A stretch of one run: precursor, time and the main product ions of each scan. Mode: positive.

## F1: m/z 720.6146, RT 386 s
184.0739:41 185.0766:12 186.0780:5 285.2426:26 313.2735:32 523.4709:58 541.4806:14 577.5172:100 579.5261:5 703.5280:7

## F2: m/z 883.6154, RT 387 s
580.5348:3 605.5439:17 606.5504:100 786.6396:6 825.6202:15 866.5750:9 866.6052:5

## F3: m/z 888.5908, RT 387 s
207.9976:2 262.2546:2 264.2705:5 585.5225:16 610.5886:3 628.5958:10 646.6109:2 703.5623:5 741.4689:5 790.6452:58 804.5469:3 806.5568:3 808.6589:9 828.5049:5 852.5748:3 870.5807:6 871.3776:6 888.5878:100

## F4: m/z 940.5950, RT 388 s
184.0724:10 746.5648:100 940.5942:37

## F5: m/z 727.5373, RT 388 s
262.2564:6 263.2568:6 338.2748:3 339.2898:6 340.2905:6 341.2958:4 342.3010:3 387.2534:3 388.2494:4 389.2584:4 528.5107:4 546.5266:5 547.5282:14 584.5125:3 585.5215:3 586.5244:25 709.5771:33 727.5300:100

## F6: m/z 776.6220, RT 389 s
184.0737:18 591.5314:25 635.5340:17 718.5713:100

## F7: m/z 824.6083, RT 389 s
184.0741:16 625.5179:15 639.5696:17 766.5667:80 824.5984:100

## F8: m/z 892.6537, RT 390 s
184.0747:11 707.5807:14 832.5334:18 834.5950:100 892.6469:21

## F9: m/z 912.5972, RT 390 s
184.0737:13 718.5725:100 912.5969:27

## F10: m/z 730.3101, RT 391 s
184.0731:73 282.2827:3 285.2473:3 308.2949:100 310.3092:4 311.2584:7 548.5370:14 549.5192:14 549.5484:22 567.5608:64

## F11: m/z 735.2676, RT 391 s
125.0006:6 184.0737:100 185.0768:7

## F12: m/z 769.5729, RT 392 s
184.0742:12 339.2885:6 340.2896:5 341.2957:6 579.5336:10 580.5352:76 625.5184:9 626.5146:17 627.5237:19 628.5239:100 752.5540:5

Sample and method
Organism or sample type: Mus musculus
Method: positive ion mode
Genotype: db/db diabetic
Health: diabetic
Material: Sciatic Nerve
Study: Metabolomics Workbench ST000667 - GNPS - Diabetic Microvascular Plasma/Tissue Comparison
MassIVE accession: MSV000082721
